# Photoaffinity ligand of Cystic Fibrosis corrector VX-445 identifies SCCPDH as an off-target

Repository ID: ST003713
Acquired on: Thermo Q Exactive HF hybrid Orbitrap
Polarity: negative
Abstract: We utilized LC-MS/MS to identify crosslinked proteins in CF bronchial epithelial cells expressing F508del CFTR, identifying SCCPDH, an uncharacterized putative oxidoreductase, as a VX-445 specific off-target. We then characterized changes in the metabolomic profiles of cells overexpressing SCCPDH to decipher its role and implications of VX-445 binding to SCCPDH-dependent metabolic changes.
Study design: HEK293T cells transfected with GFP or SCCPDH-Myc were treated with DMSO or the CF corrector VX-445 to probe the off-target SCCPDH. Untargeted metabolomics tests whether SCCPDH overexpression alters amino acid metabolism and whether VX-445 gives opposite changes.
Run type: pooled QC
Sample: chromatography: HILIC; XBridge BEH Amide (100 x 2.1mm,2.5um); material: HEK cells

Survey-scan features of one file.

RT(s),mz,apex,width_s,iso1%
369,657.389,6.5e4,7,-
369,861.352,6.2e4,10,-
369,997.828,3.2e4,9,-
369,112.988,6.5e4,4,-
369,453.994,5.0e4,8,-
369,963.834,2.8e4,7,-
369,191.994,1.8e5,9,-
369,114.989,1.6e5,2,-
369,112.987,1.0e5,5,-
369,895.379,9.7e4,9,-
369,657.422,4.1e4,7,-
369,112.991,3.6e4,4,-
370,861.385,9.3e4,10,-
370,827.926,3.7e4,3,-
370,963.901,3.4e4,3,-
371,100.933,1.1e5,3,-
371,730.386,4.9e4,6,-
371,929.908,4.9e4,10,-
371,832.368,4.6e4,5,24
371,798.373,4.8e4,11,18
371,866.361,4.7e4,10,-
371,832.902,4.1e4,2,20
371,866.896,3.2e4,4,-
371,1002.335,3.0e4,1,-
371,764.379,4.5e4,4,-
371,900.355,4.1e4,11,-
371,871.872,3.3e4,5,-
372,79.957,3.5e4,11,-
372,900.890,3.4e4,2,-
372,126.002,7.1e4,9,-
372,803.884,5.9e4,4,17
372,696.392,3.7e4,6,45
372,667.909,6.4e4,6,15
373,599.921,6.8e4,6,13
373,735.896,5.3e4,6,-
373,125.010,3.4e4,12,-
373,215.160,1.7e5,6,8
373,531.933,8.7e4,7,13
373,152.119,5.6e4,7,-
374,463.945,8.2e4,6,-
374,395.957,8.9e4,13,-
374,327.970,8.0e4,14,-
374,555.098,3.2e4,4,-
374,487.110,2.8e4,4,-
375,394.891,3.2e4,22,-
375,163.061,3.4e4,7,-
375,419.123,3.0e4,5,-
376,116.928,1.0e5,3,-
376,157.011,2.8e4,22,-
376,132.867,8.3e4,2,-
377,101.024,3.3e4,10,-
377,271.104,6.5e4,6,-
378,217.048,1.8e5,6,6
378,132.867,1.1e5,2,-
378,295.065,4.7e4,7,-
378,134.865,4.5e4,12,-
378,269.088,3.6e4,7,-
378,244.067,3.2e4,6,-
379,136.862,3.1e4,10,-
379,134.864,6.7e4,11,-
380,132.867,1.1e5,10,-
380,116.928,2.0e5,3,-
384,116.928,2.0e5,3,-
388,102.957,2.9e4,37,-
389,119.034,4.3e4,9,-
389,161.045,4.0e4,9,-
389,215.033,2.0e5,9,7
389,113.024,3.6e4,10,-
389,225.062,2.3e5,9,9
389,293.049,3.7e4,19,-
390,217.030,6.8e4,10,-
390,242.052,5.6e4,9,-
391,71.014,4.1e4,9,-
391,116.928,2.5e5,8,-
393,116.928,2.5e5,2,-
394,100.933,2.6e5,16,-
395,514.674,3.5e4,6,49
396,146.923,2.7e4,4,-
398,211.001,6.2e4,9,7
398,129.975,4.7e4,38,-
401,192.929,3.7e4,39,-
401,118.918,3.2e4,1,-
401,99.926,2.0e5,4,-
401,235.926,1.8e5,46,-
401,134.894,1.6e5,3,-
401,101.934,1.4e5,3,6
401,116.920,7.0e4,4,-
401,98.939,6.1e4,3,-
401,145.923,5.7e4,3,9
401,136.891,5.6e4,3,-
401,102.932,3.7e4,3,-
401,113.926,3.2e4,4,-
401,469.782,4.0e4,40,12
402,261.073,2.9e4,4,-
403,190.928,7.6e4,40,-
408,134.894,1.6e5,2,-
408,101.933,1.3e5,3,6
408,118.923,8.7e4,10,-
408,98.939,5.8e4,3,-
410,303.084,1.2e5,4,13
410,325.066,3.6e4,4,15
411,117.928,6.3e4,16,-
411,136.891,5.7e4,2,-
412,146.965,5.5e4,20,-
414,198.049,1.9e5,7,5
414,215.040,4.0e4,3,-
414,229.987,3.5e4,11,-
414,351.101,4.1e4,3,-
415,314.043,2.9e4,6,-
415,436.165,3.6e4,4,-
415,283.114,2.7e5,7,9
415,545.253,3.4e4,7,17
416,171.946,1.4e5,4,-
416,112.051,7.7e4,2,-
416,173.926,1.7e5,3,-
417,274.985,2.7e4,9,-
417,173.926,1.3e5,2,-
417,261.064,2.9e4,7,-
418,171.946,1.6e5,3,-
418,523.271,3.2e4,6,-
418,107.025,5.0e4,98,-
418,785.412,4.1e4,6,32
418,392.202,6.9e4,7,15
418,654.342,6.2e4,6,-
419,261.132,1.7e5,7,11
419,112.985,2.4e5,3,-
419,78.959,1.9e5,1,-
419,133.013,1.0e5,2,-
419,131.058,3.7e4,6,-
419,207.937,5.1e4,5,-
419,170.962,4.6e4,4,-
420,112.051,1.6e5,4,7
420,106.041,5.6e4,1,-
420,226.083,9.9e4,4,-
420,131.065,1.3e5,2,-
421,124.007,5.6e4,5,-
421,242.984,3.3e4,4,-
421,115.003,2.9e4,6,-
421,138.970,3.1e4,4,-
421,130.050,2.5e5,1,-
421,132.867,6.1e4,3,-
421,274.974,5.4e4,6,-
421,373.124,4.7e4,4,-
421,209.004,3.2e4,7,-
421,337.045,3.1e4,5,-
421,152.996,3.1e4,12,-
421,134.864,2.9e4,5,-
422,133.014,2.6e5,6,-
422,635.265,4.7e4,4,-
422,94.995,3.8e4,37,-
422,210.910,1.6e5,1,-
422,105.019,5.6e4,7,-
422,242.055,5.7e4,5,-
422,176.998,3.6e4,7,-
423,92.996,1.0e5,9,-
423,241.010,3.5e4,11,-
423,299.016,3.3e4,7,-
423,130.992,3.5e4,9,-
423,187.941,2.4e5,3,-
423,232.932,1.1e5,6,19
423,229.937,4.8e4,6,-
423,485.117,4.5e4,3,-
423,285.001,3.8e4,8,-
423,186.934,3.3e4,7,-
424,349.084,2.1e5,4,9
424,264.037,7.7e4,5,-
424,220.988,4.4e4,8,-
424,317.007,3.5e4,8,-
424,597.111,2.9e4,3,-
424,360.072,5.3e4,6,-
424,267.010,4.5e4,8,-
424,188.981,4.2e4,8,-
424,190.951,4.0e4,4,-
424,349.013,2.7e4,8,-
424,287.052,1.5e5,6,-
424,235.003,5.9e4,7,-
424,185.006,4.6e4,7,-
424,217.013,3.8e4,6,-
424,367.004,2.7e4,7,-
424,178.884,1.9e5,3,-
424,193.907,1.8e5,4,-
424,134.894,1.3e5,1,-
424,196.894,8.9e4,3,-
424,202.997,8.9e4,8,-
424,216.854,6.8e4,2,-
424,265.929,5.7e4,6,-
424,211.910,5.2e4,3,-
424,252.994,3.9e4,8,-
424,136.891,3.4e4,2,-
425,305.901,3.2e4,3,-
425,334.971,3.1e4,3,-
425,320.062,2.7e5,6,13
425,222.978,2.5e5,4,-
425,244.960,1.4e5,6,-
425,251.913,7.1e4,4,-
425,371.066,6.9e4,4,-
425,138.984,6.7e4,7,-
425,497.173,3.4e4,4,-
425,302.052,6.8e4,6,16
425,489.763,3.3e4,10,-
426,356.953,5.8e4,4,-
426,378.935,4.0e4,5,-
426,216.854,7.0e4,1,-
427,178.972,7.3e4,8,-
427,217.119,3.0e4,7,-
427,312.948,2.9e4,5,-
428,115.920,2.4e5,4,-
429,144.923,2.2e5,4,-
429,346.993,4.0e4,7,-
430,101.933,1.0e5,4,-
431,373.210,1.1e5,6,-
432,132.867,3.8e4,3,-
433,127.051,6.5e4,6,-
434,118.923,6.6e4,4,-
434,171.946,5.4e4,7,-
434,145.923,3.9e4,3,-
434,134.894,1.1e5,4,-
434,98.939,4.7e4,4,-
434,173.926,4.2e4,8,-
436,347.075,3.5e4,4,-
437,146.965,5.1e4,11,-
437,192.033,4.5e4,6,-
437,262.974,3.4e4,9,-
437,231.099,1.2e5,4,12
437,430.157,1.0e5,4,-
437,374.094,5.0e4,5,-
437,252.026,5.5e4,7,-
437,215.103,4.9e4,4,-
437,327.006,4.0e4,8,-
438,203.028,1.8e5,5,5
438,323.014,3.6e4,14,-
438,144.923,1.9e5,2,-
438,200.973,1.9e5,11,-
438,409.079,7.6e4,6,-
438,216.854,4.9e4,3,-
439,238.010,4.9e4,10,-
439,412.087,4.4e4,6,-
439,159.077,4.0e4,5,-
439,304.985,3.5e4,6,-
439,257.969,3.1e4,9,-
439,229.937,3.0e4,14,-
439,78.959,1.3e5,10,-
439,96.970,1.1e5,12,-
439,327.079,7.9e4,9,-
439,237.109,7.2e4,5,-
439,245.095,5.4e4,4,-
439,144.991,4.4e4,13,-
439,226.995,3.3e4,14,-
439,216.028,3.0e4,9,-
439,202.997,8.5e4,13,-
439,410.088,4.9e4,7,-
439,468.119,2.8e4,8,-
440,302.021,1.6e5,5,9
440,240.021,1.1e5,5,-
440,155.975,8.9e4,2,-
440,72.009,6.3e4,5,-
440,291.008,4.2e4,14,-
440,256.985,3.9e4,7,-
440,118.917,2.9e4,2,-
440,129.936,2.9e4,10,-
440,220.988,2.8e4,14,-
440,99.926,2.2e5,14,-
440,144.923,1.7e5,2,-
440,217.976,1.1e5,3,-
440,114.933,6.4e4,4,-
440,98.939,5.2e4,1,-
440,173.986,5.0e4,5,-
440,118.926,4.0e4,5,-
440,259.983,3.9e4,6,-
440,332.032,3.9e4,6,-
440,341.004,3.5e4,16,-
440,378.038,9.6e4,5,14
440,119.047,4.0e4,6,-
440,325.998,3.9e4,8,-
440,355.020,3.3e4,14,-
440,188.981,2.9e4,14,-
441,203.028,1.5e5,5,-
441,259.979,5.8e4,7,-
441,337.035,3.7e4,8,-
441,273.017,3.1e4,14,-
441,317.007,3.0e4,15,-
441,173.093,1.6e5,5,9
441,304.079,6.7e4,4,-
441,400.132,4.9e4,7,-
441,285.001,2.9e4,14,-
441,176.009,5.9e4,11,-
441,106.041,5.8e4,1,-
441,235.003,4.0e4,14,-
442,267.010,3.3e4,13,-
442,116.071,3.0e4,6,-
442,170.991,2.3e5,13,-
442,216.854,5.3e4,1,-
442,272.995,6.1e4,4,-
442,903.466,6.5e4,6,104
443,358.136,1.8e5,6,15
443,203.104,3.4e4,7,-
443,142.050,3.4e4,5,-
443,185.006,4.0e4,13,-
443,308.998,3.2e4,16,-
443,239.077,5.4e4,6,-
444,302.073,7.7e4,6,-
444,351.009,2.7e4,15,-
444,277.051,5.1e4,6,-
444,146.987,3.4e4,13,-
445,187.941,1.8e5,13,-
445,275.054,1.6e5,6,10
445,232.932,7.2e4,13,-
445,170.987,4.4e4,16,-
445,176.998,3.3e4,13,-
445,373.011,3.3e4,16,-
445,390.871,2.8e4,14,-
445,96.970,1.1e5,12,-
445,292.000,3.6e4,4,-
445,186.038,1.7e5,13,-
445,260.958,1.3e5,4,-
445,243.099,1.3e5,5,13
445,105.019,3.7e4,12,-
446,115.003,4.8e4,12,-
446,194.906,7.9e4,2,-
446,136.891,5.5e4,2,-
446,173.949,3.1e4,3,-
446,135.029,1.3e5,11,-
446,156.947,5.0e4,4,-
446,228.968,2.7e4,3,-
447,219.955,4.1e4,7,-
447,214.953,2.9e4,4,-
447,321.050,6.4e4,6,11
447,347.075,3.4e4,4,-
448,153.000,4.8e4,6,-
448,374.094,3.2e4,5,-
448,134.894,1.9e5,1,-
448,138.984,1.2e5,15,-
448,216.854,4.6e4,1,-
448,144.923,1.4e5,3,-
448,136.891,5.9e4,1,-
448,135.894,3.0e4,1,-
449,410.032,3.6e4,11,20
449,110.024,2.7e4,9,-
449,240.051,3.8e4,8,-
449,342.045,2.0e5,10,13
450,372.974,4.0e4,9,-
451,174.956,6.4e4,10,-
451,419.988,4.5e4,7,-
452,194.013,2.8e4,6,-
453,290.089,3.7e4,8,15
454,144.923,2.8e5,2,-
454,134.894,1.3e5,2,-
454,118.924,6.1e4,2,-
454,116.920,3.9e4,2,-
454,216.854,3.8e4,2,-
454,98.939,3.7e4,2,-
454,145.923,3.5e4,2,-
455,211.001,3.5e4,6,-
456,229.083,2.9e4,5,-
456,216.854,2.8e4,2,-
459,112.985,2.8e5,5,-
461,112.985,2.8e5,4,-
461,146.965,4.0e4,9,-
461,145.061,1.6e5,1,-
462,132.867,4.1e4,6,-
462,377.086,4.1e4,4,-
462,341.109,3.3e4,5,-
463,171.946,3.5e4,14,-
463,387.115,1.2e5,5,16
463,101.934,7.5e4,2,-
463,135.029,6.8e4,3,-
463,173.926,4.2e4,11,-
463,98.939,3.7e4,2,-
463,216.854,2.7e4,2,-
463,112.985,2.5e5,3,-
463,213.049,1.0e5,4,7
464,265.021,3.1e4,3,-
464,230.039,2.9e4,3,-
464,313.113,1.2e5,3,13
464,487.179,7.9e4,3,19
464,168.990,6.6e4,3,-
464,404.105,5.3e4,4,16
464,331.996,4.1e4,3,-
465,135.029,1.1e5,18,-
465,164.038,4.0e4,6,-
465,291.131,4.7e4,3,-
465,109.040,4.7e4,12,-
465,336.079,4.3e4,3,-
465,138.984,1.8e5,1,-
465,202.997,4.4e4,2,-
466,314.097,1.4e5,3,13
466,488.163,8.9e4,4,23
466,346.034,4.5e4,5,-
466,101.072,2.9e4,6,-
466,491.096,2.9e4,3,-
466,138.984,2.7e5,2,-
466,183.970,1.9e5,1,-
466,96.970,2.3e5,7,-
467,185.006,4.4e4,9,-
467,182.986,4.3e4,2,-
467,200.997,3.9e4,4,-
467,216.854,3.1e4,2,-
467,153.000,2.9e4,9,-
467,183.970,2.5e5,1,-
467,94.995,6.1e4,3,-
